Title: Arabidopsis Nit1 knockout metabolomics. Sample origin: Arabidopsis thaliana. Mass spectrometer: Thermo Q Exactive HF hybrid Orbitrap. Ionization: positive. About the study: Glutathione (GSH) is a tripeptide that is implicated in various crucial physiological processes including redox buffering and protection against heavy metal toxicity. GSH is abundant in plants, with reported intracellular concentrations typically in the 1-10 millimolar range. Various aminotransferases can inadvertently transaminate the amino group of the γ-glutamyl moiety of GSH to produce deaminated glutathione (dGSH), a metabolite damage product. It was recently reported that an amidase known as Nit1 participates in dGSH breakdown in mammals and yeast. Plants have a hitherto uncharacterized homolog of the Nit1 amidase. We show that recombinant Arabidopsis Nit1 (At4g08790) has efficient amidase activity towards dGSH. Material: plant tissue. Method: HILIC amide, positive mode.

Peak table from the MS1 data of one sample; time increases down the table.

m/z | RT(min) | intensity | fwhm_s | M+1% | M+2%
148.1141 | 3.13 | 1.2e6 | 3 | - | -
119.0526 | 3.14 | 3.2e6 | 1 | - | -
359.1310 | 3.14 | 1.8e6 | 4 | - | -
351.1014 | 3.14 | 1.8e6 | 6 | - | -
445.2552 | 3.14 | 1.2e6 | 3 | - | -
104.4005 | 3.14 | 1.0e6 | 4 | - | -
74.0966 | 3.14 | 8.2e5 | 5 | - | -
147.1173 | 3.14 | 6.5e5 | 3 | - | -
113.0599 | 3.14 | 5.4e5 | 6 | - | -
124.0871 | 3.15 | 2.6e6 | 4 | - | -
97.0763 | 3.15 | 9.7e5 | 3 | - | -
102.1027 | 3.16 | 1.1e6 | 3 | - | -
129.1024 | 3.18 | 2.8e6 | 4 | - | -
120.0843 | 3.18 | 2.3e6 | 2 | - | -
350.0936 | 3.18 | 2.2e6 | 6 | - | -
368.1278 | 3.18 | 9.0e5 | 5 | - | -
242.0873 | 3.18 | 7.6e5 | 13 | - | -
116.1071 | 3.18 | 5.9e5 | 2 | - | -
224.0769 | 3.18 | 5.8e5 | 11 | - | -
175.0603 | 3.19 | 3.4e6 | 5 | 9 | -
164.0655 | 3.19 | 1.0e6 | 4 | - | -
86.0965 | 3.19 | 1.0e6 | 3 | - | -
165.0736 | 3.19 | 7.2e5 | 2 | - | -
133.0761 | 3.20 | 1.8e6 | 3 | - | -
241.1436 | 3.20 | 1.4e6 | 6 | - | -
92.0370 | 3.20 | 1.1e6 | 5 | - | -
210.0974 | 3.20 | 8.0e5 | 5 | - | -
373.1287 | 3.20 | 6.8e5 | 9 | - | -
222.1275 | 3.21 | 9.8e5 | 6 | - | -
268.2639 | 3.22 | 2.9e6 | 3 | 14 | -
101.0792 | 3.22 | 1.6e6 | 7 | - | -
223.1333 | 3.22 | 1.4e6 | 6 | 14 | -
208.1368 | 3.22 | 1.3e6 | 2 | - | -
148.0471 | 3.22 | 7.3e5 | 6 | - | -
165.0737 | 3.22 | 6.9e5 | 4 | - | -
101.0711 | 3.23 | 1.0e6 | 2 | - | -
219.1243 | 3.24 | 7.5e5 | 3 | - | -
100.1122 | 3.25 | 4.0e6 | 3 | 8 | -
133.0318 | 3.25 | 8.2e5 | 2 | - | -
103.0755 | 3.26 | 7.1e5 | 3 | - | -
